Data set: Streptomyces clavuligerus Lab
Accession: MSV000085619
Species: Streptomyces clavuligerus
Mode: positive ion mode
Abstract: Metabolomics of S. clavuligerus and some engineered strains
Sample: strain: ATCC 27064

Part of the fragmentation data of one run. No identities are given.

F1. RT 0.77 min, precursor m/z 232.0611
73.8951|16 / 105.0034|24 / 144.9931|145 / 148.0153|33 / 180.9601|28 / 186.0315|36 / 186.0757|37 / 186.0909|32 / 203.9398|29 / 204.1014|25 / 208.9542|138 / 213.9219|30 / 214.0246|22 / 232.0612|999

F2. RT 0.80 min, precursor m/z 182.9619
105.0037|57 / 116.9884|74 / 134.9989|999 / 144.9831|84 / 153.0094|686 / 162.9937|971 / 172.9780|109

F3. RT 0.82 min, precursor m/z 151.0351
83.0149|114 / 84.0814|235 / 86.9933|73 / 87.9939|174 / 100.0248|165 / 101.0256|541 / 105.0037|115 / 106.0044|295 / 107.9602|130 / 111.0098|77 / 118.0352|65 / 119.0361|233 / 124.0149|66 / 128.0195|192 / 129.0205|999 / 146.0298|45 / 147.0311|260

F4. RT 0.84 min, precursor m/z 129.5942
70.9803|331 / 83.0148|67 / 84.0118|292 / 84.0813|533 / 87.9938|137 / 88.9907|519 / 100.0247|66 / 101.0254|243 / 102.0222|999 / 105.0035|53 / 106.0043|218 / 107.0011|806 / 112.0064|121 / 119.0360|73 / 120.0325|288 / 125.0114|124

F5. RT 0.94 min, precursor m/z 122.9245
82.0144|203 / 100.0248|999 / 118.0352|383 / 122.9248|43

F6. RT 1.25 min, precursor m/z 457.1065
72.0815|81 / 210.0795|179 / 211.0826|117 / 247.1286|46 / 248.0352|999 / 248.1319|54

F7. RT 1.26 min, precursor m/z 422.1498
70.0658|46 / 88.0762|43 / 210.0796|320 / 211.0827|157 / 212.0745|999 / 213.0779|132 / 214.0789|216

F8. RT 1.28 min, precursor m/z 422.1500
88.0762|41 / 210.0796|307 / 211.0827|158 / 212.0745|999 / 213.0779|132 / 214.0788|212

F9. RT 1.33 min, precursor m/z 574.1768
144.9930|97 / 185.0421|88 / 186.0454|44 / 203.0526|206 / 204.0562|87 / 232.0614|999 / 233.0645|603 / 365.1054|386 / 366.1088|599

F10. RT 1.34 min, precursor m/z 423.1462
88.0762|45 / 210.0795|307 / 211.0826|165 / 212.0744|999 / 213.0779|133 / 214.0787|217

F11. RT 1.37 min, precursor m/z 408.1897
139.0978|241 / 181.1083|999 / 199.1189|243 / 210.0794|120

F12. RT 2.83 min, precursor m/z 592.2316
138.0525|60 / 167.0791|77 / 223.1052|75 / 224.1089|55 / 267.0947|83 / 268.0984|59 / 285.1054|999 / 286.1090|739 / 330.1165|79 / 331.1191|102

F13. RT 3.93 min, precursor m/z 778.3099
126.0551|41 / 138.0551|152 / 139.0585|50 / 152.0567|999 / 153.0611|219 / 154.0617|47 / 168.0653|41 / 186.0761|41 / 204.0869|111 / 205.0898|41

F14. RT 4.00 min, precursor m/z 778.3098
138.0550|159 / 139.0585|45 / 152.0567|999 / 153.0614|176 / 168.0656|46 / 204.0866|95

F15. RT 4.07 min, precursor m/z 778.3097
126.0553|47 / 138.0551|157 / 139.0585|45 / 152.0568|999 / 153.0611|211 / 154.0616|45 / 168.0657|46 / 204.0868|106

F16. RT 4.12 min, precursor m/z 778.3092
138.0550|135 / 139.0585|43 / 152.0567|999 / 153.0612|206 / 168.0653|41 / 186.0760|43 / 204.0866|95

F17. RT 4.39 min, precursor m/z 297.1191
70.0672|46 / 110.0733|60 / 153.0269|48 / 154.0475|278 / 163.0478|161 / 163.0861|43 / 168.0631|90 / 179.0793|59 / 180.0631|456 / 184.0694|68 / 193.0948|64 / 194.0904|93 / 197.0897|48 / 222.0851|331 / 223.0691|151 / 235.1052|54 / 240.0955|348 / 266.0747|999 / 269.1107|785

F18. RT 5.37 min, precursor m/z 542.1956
70.0658|42 / 180.0632|242 / 239.1004|351 / 267.0952|999

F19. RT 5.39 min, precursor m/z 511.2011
126.0553|64 / 138.0544|172 / 163.0844|42 / 180.0629|233 / 186.0768|45 / 204.0874|61 / 239.1001|347 / 267.0951|999

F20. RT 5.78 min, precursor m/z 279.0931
120.0811|44 / 150.0775|999 / 219.0570|190 / 220.0604|376

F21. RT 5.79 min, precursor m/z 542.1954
180.0632|283 / 239.1002|335 / 267.0952|999

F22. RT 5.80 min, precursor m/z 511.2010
138.0546|75 / 180.0630|284 / 239.1002|362 / 267.0951|999

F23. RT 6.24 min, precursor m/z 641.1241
98.9758|214 / 116.9862|182 / 134.9966|119 / 143.0014|181 / 161.0121|331 / 170.9964|315 / 182.9966|248 / 189.0071|391 / 201.0071|527 / 213.0068|76 / 219.0179|101 / 231.0175|295 / 249.0281|999 / 267.0388|137 / 291.0387|655 / 303.0383|145 / 321.0487|65 / 339.0595|78 / 345.0497|248 / 393.0704|177 / 453.0919|358 / 641.1293|71

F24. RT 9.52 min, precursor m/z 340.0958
80.0501|64 / 143.0816|45 / 152.0903|40 / 181.0430|324 / 182.0464|401 / 197.0920|133 / 198.0956|196 / 227.0484|538 / 228.0515|999 / 263.0674|143 / 265.0837|49 / 282.0857|74 / 297.1089|170 / 323.0886|46

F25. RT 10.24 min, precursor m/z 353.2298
222.0912|45 / 236.0530|101 / 250.0862|143 / 267.1127|878 / 353.2296|999

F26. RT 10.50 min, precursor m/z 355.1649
81.0703|45 / 100.0399|42 / 271.1441|294 / 272.1473|441 / 273.1501|999 / 339.2719|106

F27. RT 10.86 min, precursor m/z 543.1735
190.0477|143 / 191.0509|56 / 204.0633|270 / 205.0671|130 / 388.1385|402 / 389.1426|999

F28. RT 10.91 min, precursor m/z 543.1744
70.0658|43 / 86.0970|79 / 190.0479|146 / 191.0510|51 / 204.0632|303 / 205.0671|127 / 388.1382|440 / 389.1427|999

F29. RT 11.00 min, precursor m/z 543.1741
70.0658|71 / 86.0970|70 / 190.0481|157 / 191.0510|66 / 204.0634|292 / 205.0664|120 / 232.0617|144 / 249.0762|109 / 388.1391|374 / 389.1429|999

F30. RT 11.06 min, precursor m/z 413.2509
105.0700|11 / 154.0500|22 / 184.0758|165 / 186.0913|17 / 209.1147|33 / 226.1227|85 / 227.1254|249 / 234.0914|19 / 249.0998|11 / 321.1236|46 / 339.1342|88 / 381.1441|57 / 413.2511|999
